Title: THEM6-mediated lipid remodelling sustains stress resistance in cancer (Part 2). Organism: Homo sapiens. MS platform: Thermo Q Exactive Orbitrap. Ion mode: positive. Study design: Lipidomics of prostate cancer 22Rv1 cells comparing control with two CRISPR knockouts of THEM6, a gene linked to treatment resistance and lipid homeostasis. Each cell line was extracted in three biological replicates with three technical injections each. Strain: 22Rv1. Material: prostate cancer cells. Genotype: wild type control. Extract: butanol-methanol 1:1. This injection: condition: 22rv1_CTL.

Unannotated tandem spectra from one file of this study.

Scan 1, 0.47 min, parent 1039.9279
mass, I(rel)
402.257, 0.597
416.758, 0.524
485.294, 1.000
503.306, 0.527

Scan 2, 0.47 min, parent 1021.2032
mass, I(rel)
414.267, 0.521
441.268, 0.504
458.296, 0.520
469.042, 0.449
529.323, 0.567
616.210, 0.525
630.663, 0.628
634.735, 0.471
679.424, 0.744
784.494, 0.627
829.555, 0.519
916.564, 0.634
943.572, 0.685
986.616, 1.000

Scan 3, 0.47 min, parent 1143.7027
mass, I(rel)
404.528, 0.202
414.272, 0.333
441.272, 1.000
459.291, 0.324
485.294, 0.380
502.321, 0.311
529.326, 0.348
531.337, 0.247
573.349, 0.300
575.966, 0.268
945.435, 0.286
1070.739, 0.294
1074.650, 0.322

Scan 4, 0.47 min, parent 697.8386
mass, I(rel)
415.256, 1.000
514.585, 0.887
652.411, 0.907

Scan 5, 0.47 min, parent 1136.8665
mass, I(rel)
414.271, 0.305
441.271, 0.529
485.296, 0.379
546.350, 0.292
573.354, 0.484
588.505, 0.279
593.856, 0.294
635.387, 0.280
705.433, 0.362
929.544, 0.390
942.581, 1.000
1074.687, 0.408
1119.693, 0.387

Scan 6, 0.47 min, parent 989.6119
mass, I(rel)
415.256, 0.402
441.272, 1.000
459.285, 0.845
485.295, 0.409
502.326, 0.378
503.308, 0.891
529.322, 0.336
546.351, 0.393
547.340, 0.348
634.408, 0.398
828.506, 0.378
854.533, 0.382
855.534, 0.339
899.543, 0.302
916.581, 0.366
925.574, 0.322
943.596, 0.382
960.593, 0.320

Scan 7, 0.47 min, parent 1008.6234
mass, I(rel)
414.270, 0.579
441.269, 1.000
459.282, 0.721
502.321, 0.585
503.305, 0.397
529.328, 0.410
547.340, 0.591
610.878, 0.397
679.411, 0.417
694.429, 0.589
696.441, 0.429
767.463, 0.711
810.509, 0.416
811.480, 0.426
854.541, 0.472
855.531, 0.419
899.553, 0.446
969.105, 0.507

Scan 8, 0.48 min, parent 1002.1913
mass, I(rel)
441.271, 1.000
529.321, 0.519
550.202, 0.481
634.399, 0.586
735.241, 0.697
757.275, 0.518
784.501, 0.551
854.524, 0.525
961.179, 0.534
986.614, 0.740

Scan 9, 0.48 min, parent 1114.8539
mass, I(rel)
414.268, 0.324
415.255, 0.450
441.270, 1.000
485.297, 0.536
503.305, 0.310
529.324, 0.467
573.345, 0.375
661.402, 0.313
811.495, 0.316
855.541, 0.394
872.543, 0.320
899.558, 0.392
942.585, 0.419
943.577, 0.323
986.611, 0.386
987.614, 0.394
1030.650, 0.340
1031.630, 0.375

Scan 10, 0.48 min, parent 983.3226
mass, I(rel)
414.270, 0.336
415.255, 0.302
432.285, 0.276
441.272, 1.000
458.298, 0.334
485.298, 0.403
503.309, 0.368
529.323, 0.289
546.356, 0.275
573.352, 0.314
634.402, 0.285
652.411, 0.264
679.417, 0.357
722.456, 0.353
811.510, 0.385
828.521, 0.286
898.567, 0.405
899.550, 0.287

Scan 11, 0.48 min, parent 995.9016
mass, I(rel)
415.257, 0.343
441.268, 1.000
459.278, 0.353
483.278, 0.325
502.323, 0.441
708.431, 0.427
854.530, 0.393
898.568, 0.518
899.548, 0.491
943.570, 0.364
960.599, 0.652
986.613, 0.521

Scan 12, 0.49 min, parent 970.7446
mass, I(rel)
415.258, 1.000
441.273, 0.924
459.284, 0.795
485.298, 0.929
502.322, 0.570
529.326, 0.951
546.352, 0.593
617.376, 0.741
635.397, 0.759
679.420, 0.653
705.440, 0.739
766.480, 0.645
767.473, 0.695
826.500, 0.559
854.541, 0.611
899.542, 0.706
916.560, 0.713
916.975, 0.638

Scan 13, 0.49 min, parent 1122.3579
mass, I(rel)
414.273, 0.510
415.257, 0.527
441.272, 0.650
459.296, 0.343
470.012, 0.312
485.297, 0.601
529.329, 0.317
547.339, 0.366
617.378, 0.451
723.451, 0.386
766.482, 0.419
793.461, 0.436
828.529, 0.487
854.524, 0.991
898.563, 1.000
942.592, 0.469
1031.639, 0.503
1074.666, 0.473

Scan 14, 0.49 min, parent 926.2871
mass, I(rel)
414.270, 0.401
415.256, 0.498
441.270, 1.000
459.281, 0.517
485.296, 0.453
502.325, 0.424
529.326, 0.376
547.342, 0.406
573.347, 0.440
591.366, 0.393
635.395, 0.485
740.472, 0.431
767.476, 0.459
811.503, 0.315
854.541, 0.323
855.520, 0.540
898.559, 0.493
899.568, 0.940

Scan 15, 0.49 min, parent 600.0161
mass, I(rel)
404.849, 0.188
415.256, 1.000
438.103, 0.149
459.284, 0.350
503.313, 0.352
547.336, 0.184

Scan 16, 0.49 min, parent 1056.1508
mass, I(rel)
414.270, 0.433
415.258, 0.463
441.270, 0.578
459.286, 0.487
485.298, 1.000
529.323, 0.396
547.332, 0.394
591.367, 0.506
678.430, 0.447
705.440, 0.390
810.503, 0.566
898.571, 0.560
942.581, 0.450
960.602, 0.490
961.604, 0.491
986.625, 0.493
1031.642, 0.546
1048.659, 0.558

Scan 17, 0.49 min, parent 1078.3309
mass, I(rel)
414.273, 0.304
415.259, 0.308
441.271, 1.000
458.302, 0.310
485.299, 0.352
529.322, 0.633
547.338, 0.332
705.430, 0.321
810.503, 0.416
828.518, 0.293
854.537, 0.380
899.553, 0.323
943.584, 0.308
960.602, 0.358
1030.634, 0.697
1031.648, 0.326
1074.658, 0.381
1075.666, 0.301

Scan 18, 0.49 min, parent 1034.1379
mass, I(rel)
415.253, 0.593
441.272, 1.000
459.286, 0.334
485.298, 0.773
503.312, 0.329
529.321, 0.396
546.354, 0.387
573.349, 0.316
661.406, 0.350
705.434, 0.299
810.501, 0.374
811.512, 0.319
828.507, 0.412
942.592, 0.317
960.607, 0.402
986.614, 0.350
987.607, 0.357
1030.638, 0.670

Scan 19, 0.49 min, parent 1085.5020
mass, I(rel)
441.270, 1.000
459.284, 0.335
485.298, 0.351
502.326, 0.303
503.315, 0.434
529.327, 0.402
590.374, 0.445
617.381, 0.420
678.419, 0.356
767.471, 0.345
854.531, 0.465
942.588, 0.474
943.572, 0.496
987.610, 0.408
1004.629, 0.347
1032.642, 0.333
1057.660, 0.310
1074.663, 0.364

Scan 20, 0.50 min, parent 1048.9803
mass, I(rel)
415.254, 0.460
441.274, 1.000
458.304, 0.388
459.284, 0.413
485.295, 0.521
502.322, 0.324
547.336, 0.330
679.423, 0.448
810.513, 0.974
811.502, 0.482
855.530, 0.425
899.549, 0.382
942.582, 0.479
986.611, 0.416
987.607, 0.410
998.622, 0.495
1004.622, 0.444
1030.638, 0.423

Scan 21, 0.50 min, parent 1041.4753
mass, I(rel)
415.254, 0.367
441.271, 1.000
459.280, 0.286
485.296, 0.490
486.306, 0.265
502.329, 0.379
529.327, 0.434
547.350, 0.273
548.936, 0.328
591.363, 0.343
722.455, 0.347
723.435, 0.334
740.456, 0.310
810.507, 0.265
898.556, 0.335
925.559, 0.307
943.565, 0.267
1039.309, 0.257

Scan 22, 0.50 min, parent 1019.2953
mass, I(rel)
441.270, 0.498
458.294, 0.286
459.284, 0.353
485.299, 0.413
546.351, 0.340
574.362, 0.341
617.378, 0.372
634.408, 0.354
635.389, 0.261
678.429, 0.355
679.125, 0.244
723.448, 0.432
766.477, 0.290
810.511, 1.000
854.535, 0.344
899.565, 0.412
960.601, 0.375
987.617, 0.330

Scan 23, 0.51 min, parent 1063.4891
mass, I(rel)
439.257, 0.358
441.272, 1.000
485.298, 0.587
502.322, 0.343
529.327, 0.303
546.350, 0.414
547.336, 0.364
573.349, 0.310
617.375, 0.367
722.448, 0.303
740.474, 0.276
767.471, 0.445
811.501, 0.311
898.570, 0.335
900.560, 0.307
942.583, 0.407
986.621, 0.316
987.612, 0.396

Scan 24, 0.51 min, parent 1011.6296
mass, I(rel)
414.267, 0.625
441.271, 0.658
485.295, 1.000
502.322, 0.798
503.316, 0.634
529.322, 0.626
562.535, 0.729
678.434, 0.817
858.930, 0.585
902.154, 0.603
973.399, 0.679
987.595, 0.783
1009.788, 0.710

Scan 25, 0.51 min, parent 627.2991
mass, I(rel)
415.256, 1.000
432.283, 0.170
441.270, 0.252
459.283, 0.706
460.288, 0.193
503.310, 0.715
520.334, 0.166
529.326, 0.228
547.339, 0.634
550.694, 0.185
591.361, 0.722
608.387, 0.248

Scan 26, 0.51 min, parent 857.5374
mass, I(rel)
415.256, 1.000
441.271, 0.734
458.296, 0.251
459.285, 0.452
485.298, 0.424
503.309, 0.275
520.328, 0.307
547.335, 0.340
573.351, 0.352
652.418, 0.284
678.431, 0.250
679.423, 0.378
740.470, 0.256
766.482, 0.353
767.470, 0.322
811.504, 0.281
828.513, 0.294
855.514, 0.362

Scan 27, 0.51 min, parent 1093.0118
mass, I(rel)
415.256, 0.323
441.271, 1.000
502.324, 0.227
529.329, 0.284
547.349, 0.204
608.396, 0.226
626.402, 0.199
634.402, 0.268
661.413, 0.227
723.450, 0.223
749.457, 0.232
766.479, 0.209
812.509, 0.194
960.600, 0.322
1031.630, 0.223
1048.653, 0.265
1090.418, 0.254

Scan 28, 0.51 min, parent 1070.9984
mass, I(rel)
424.411, 0.190
441.272, 1.000
485.300, 0.277
547.342, 0.263
548.821, 0.180
589.654, 0.211
597.877, 0.232
617.375, 0.236
620.882, 0.275
634.403, 0.196
635.385, 0.209
678.425, 0.283
723.430, 0.251
872.550, 0.198
917.586, 0.267
943.582, 0.314
986.609, 0.269
987.618, 0.228

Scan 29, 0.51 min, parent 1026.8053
mass, I(rel)
414.269, 0.514
415.256, 0.450
441.269, 0.412
459.284, 0.423
485.299, 0.549
529.324, 1.000
591.361, 0.391
634.405, 0.418
635.390, 0.486
652.424, 0.352
661.407, 0.392
722.448, 0.491
810.507, 0.435
855.525, 0.413
872.547, 0.387
898.559, 0.465
943.573, 0.554
1004.625, 0.381

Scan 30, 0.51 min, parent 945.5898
mass, I(rel)
415.258, 0.295
441.272, 1.000
459.284, 0.527
485.299, 0.515
547.336, 0.311
573.349, 0.301
590.372, 0.353
591.369, 0.396
634.403, 0.341
636.254, 0.326
679.431, 0.436
705.432, 0.381
722.460, 0.393
740.472, 0.420
767.487, 0.309
811.506, 0.399
943.597, 0.333

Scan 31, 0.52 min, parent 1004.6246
mass, I(rel)
432.427, 0.517
441.268, 1.000
529.321, 0.773

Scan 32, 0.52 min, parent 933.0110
mass, I(rel)
441.267, 1.000
485.297, 0.902
503.315, 0.864
529.321, 0.585
635.390, 0.748
661.405, 0.650
679.409, 0.888
681.631, 0.685
702.108, 0.793
740.464, 0.884
811.511, 0.833

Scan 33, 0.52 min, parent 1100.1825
mass, I(rel)
463.157, 0.575
485.295, 1.000
548.766, 0.672
623.934, 0.630
634.409, 0.705
722.454, 0.710
777.852, 0.583
794.476, 0.600
899.538, 0.980
951.347, 0.767

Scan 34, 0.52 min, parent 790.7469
mass, I(rel)
415.257, 1.000
416.079, 0.510
459.285, 0.642
496.809, 0.606
503.308, 0.511
525.278, 0.486
534.416, 0.521
547.336, 0.646
567.720, 0.576

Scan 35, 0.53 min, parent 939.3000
mass, I(rel)
414.272, 0.736
441.270, 0.702
459.283, 0.793
485.294, 0.618
591.365, 0.712
617.373, 0.656
634.394, 0.716
635.387, 0.861
678.426, 0.903
679.413, 1.000
723.448, 0.586
738.453, 0.626

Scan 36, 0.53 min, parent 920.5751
mass, I(rel)
414.276, 0.626
415.253, 0.782
441.272, 1.000
503.318, 0.547
591.369, 0.619
667.924, 0.619
679.413, 0.754
694.436, 0.587
698.952, 0.665
709.351, 0.588

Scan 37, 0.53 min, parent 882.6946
mass, I(rel)
507.121, 0.894
635.385, 1.000
678.435, 0.954
723.447, 0.905

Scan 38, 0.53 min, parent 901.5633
mass, I(rel)
415.255, 0.758
441.271, 0.751
458.297, 0.717
459.282, 0.710
485.302, 0.732
503.307, 0.610
529.319, 0.633
547.333, 1.000
590.388, 0.822
678.429, 0.875
811.501, 0.744
899.555, 0.969

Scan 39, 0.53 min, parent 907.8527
mass, I(rel)
415.253, 0.691
439.250, 0.452
441.271, 0.690
573.357, 0.733
679.430, 0.553
725.974, 0.657
767.473, 0.512
809.964, 1.000

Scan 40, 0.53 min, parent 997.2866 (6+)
mass, I(rel)
441.273, 1.000
443.282, 0.574
458.294, 0.754
840.623, 0.545
1119.493, 0.643
1180.741, 0.672
1567.755, 0.618
3481.534, 0.819
3549.589, 0.716
5025.040, 0.798

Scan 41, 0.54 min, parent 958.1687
mass, I(rel)
459.283, 0.869
485.299, 0.664
779.668, 0.719
855.519, 1.000

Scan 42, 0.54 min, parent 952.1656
mass, I(rel)
401.032, 0.740
404.780, 0.713
491.789, 0.809
502.535, 0.741
550.793, 0.891
605.878, 0.843
810.671, 1.000

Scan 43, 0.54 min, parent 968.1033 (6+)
mass, I(rel)
425.342, 0.717
841.776, 1.000

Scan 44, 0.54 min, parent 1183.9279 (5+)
mass, I(rel)
1530.193, 0.666
1894.870, 0.657
2609.650, 0.715
2656.984, 1.000

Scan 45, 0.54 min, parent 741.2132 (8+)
mass, I(rel)
547.336, 0.515
692.962, 0.576
878.430, 0.689
1051.078, 0.605
2243.678, 0.630
4043.618, 0.823
5854.273, 1.000

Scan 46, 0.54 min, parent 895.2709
mass, I(rel)
504.650, 0.919
534.638, 1.000

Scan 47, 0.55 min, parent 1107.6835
mass, I(rel)
538.357, 0.987
749.468, 1.000
833.050, 0.829

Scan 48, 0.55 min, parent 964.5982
mass, I(rel)
441.270, 0.899
495.530, 0.688
756.485, 1.000

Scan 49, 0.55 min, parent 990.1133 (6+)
mass, I(rel)
448.972, 0.537
475.633, 0.486
502.330, 0.619
1215.992, 0.653
1582.471, 1.000
2264.270, 0.674
3208.270, 0.893

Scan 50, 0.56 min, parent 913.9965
mass, I(rel)
1094.990, 0.708
1742.274, 0.917
4433.065, 1.000

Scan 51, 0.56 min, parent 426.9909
mass, I(rel)
60.078, 0.072
104.107, 0.126
108.061, 0.094
117.095, 0.088
182.055, 0.107
200.933, 0.440
221.020, 0.114
249.047, 0.148
280.092, 1.000
323.131, 0.116
347.026, 0.213

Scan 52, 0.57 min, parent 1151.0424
mass, I(rel)
494.868, 0.873
618.899, 1.000

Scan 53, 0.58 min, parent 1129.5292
mass, I(rel)
538.548, 0.928
611.911, 0.971
952.870, 1.000

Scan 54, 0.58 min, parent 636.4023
mass, I(rel)
1067.720, 0.752
1562.508, 0.957
1925.734, 0.781
2146.540, 0.941
3220.896, 1.000

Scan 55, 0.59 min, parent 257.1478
mass, I(rel)
80.948, 0.047
140.068, 1.000
257.147, 0.151

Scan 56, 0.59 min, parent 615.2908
mass, I(rel)
410.858, 0.642
412.112, 0.077
420.887, 0.280
557.931, 0.078
615.288, 1.000

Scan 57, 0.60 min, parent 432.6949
mass, I(rel)
80.948, 0.049
90.977, 0.070
104.107, 0.151
158.964, 0.084
160.035, 0.038
191.041, 0.069
198.975, 0.063
221.019, 0.146
226.952, 0.110
227.956, 0.037
228.956, 0.057
280.092, 0.663
374.037, 1.000
375.040, 0.299

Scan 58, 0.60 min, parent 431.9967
mass, I(rel)
90.977, 0.058
158.964, 0.077
159.968, 0.042
160.035, 0.059
169.986, 0.037
226.952, 0.096
227.955, 0.085
374.037, 1.000

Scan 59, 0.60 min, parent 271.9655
mass, I(rel)
214.006, 1.000
271.965, 0.201

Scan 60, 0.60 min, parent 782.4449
mass, I(rel)
80.947, 0.690
226.952, 1.000
304.335, 0.585
388.919, 0.661
452.324, 0.811
469.731, 0.780
524.504, 0.636
538.754, 0.710
583.632, 0.616
640.942, 0.674
697.033, 0.767

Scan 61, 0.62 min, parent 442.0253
mass, I(rel)
374.037, 1.000

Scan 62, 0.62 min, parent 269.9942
mass, I(rel)
134.019, 1.000

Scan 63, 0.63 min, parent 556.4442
mass, I(rel)
73.074, 0.040
80.948, 0.064
90.977, 0.079
158.964, 0.171
170.996, 0.041
206.055, 0.104
216.923, 0.968
226.952, 1.000

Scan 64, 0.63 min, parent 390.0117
mass, I(rel)
51.899, 0.021
109.052, 0.025
170.007, 0.028
254.898, 0.078
264.083, 0.129
390.011, 1.000

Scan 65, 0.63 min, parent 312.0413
mass, I(rel)
164.930, 0.143
168.964, 0.049
176.010, 0.089
176.030, 0.182
176.041, 0.121
176.066, 1.000
184.938, 0.306
186.912, 0.032
214.007, 0.036
228.037, 0.105
244.011, 0.346
244.871, 0.080

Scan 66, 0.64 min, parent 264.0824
mass, I(rel)
112.896, 0.052
134.019, 0.238
146.982, 0.049
164.930, 0.026
168.964, 0.047
190.010, 0.025
196.879, 0.018
206.055, 0.261
216.061, 0.089
228.038, 0.115
246.072, 0.221
264.082, 1.000

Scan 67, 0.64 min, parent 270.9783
mass, I(rel)
135.003, 1.000
186.912, 0.133
202.886, 0.986
220.897, 0.221

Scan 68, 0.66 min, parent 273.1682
mass, I(rel)
273.134, 0.048
273.167, 1.000

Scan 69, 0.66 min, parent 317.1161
mass, I(rel)
97.092, 0.068
170.121, 0.075
180.904, 1.000
196.879, 0.623
202.887, 0.364
228.039, 0.164
244.228, 0.083
253.932, 0.089
270.874, 0.091
303.713, 0.084

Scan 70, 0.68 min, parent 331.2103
mass, I(rel)
219.083, 0.052
247.015, 0.013
331.210, 1.000

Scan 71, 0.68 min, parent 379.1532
mass, I(rel)
63.005, 0.113
83.042, 0.132
93.106, 0.115
212.813, 0.155
263.283, 0.152
379.153, 1.000

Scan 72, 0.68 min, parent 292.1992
mass, I(rel)
118.086, 1.000
175.119, 0.599
292.198, 0.031

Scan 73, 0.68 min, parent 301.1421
mass, I(rel)
103.064, 0.014
162.801, 0.021
164.930, 0.023
180.904, 0.435
184.072, 0.014
186.912, 0.034
270.317, 0.016
282.851, 0.056
301.141, 1.000

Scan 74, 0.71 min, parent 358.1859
mass, I(rel)
175.119, 0.070
184.074, 1.000
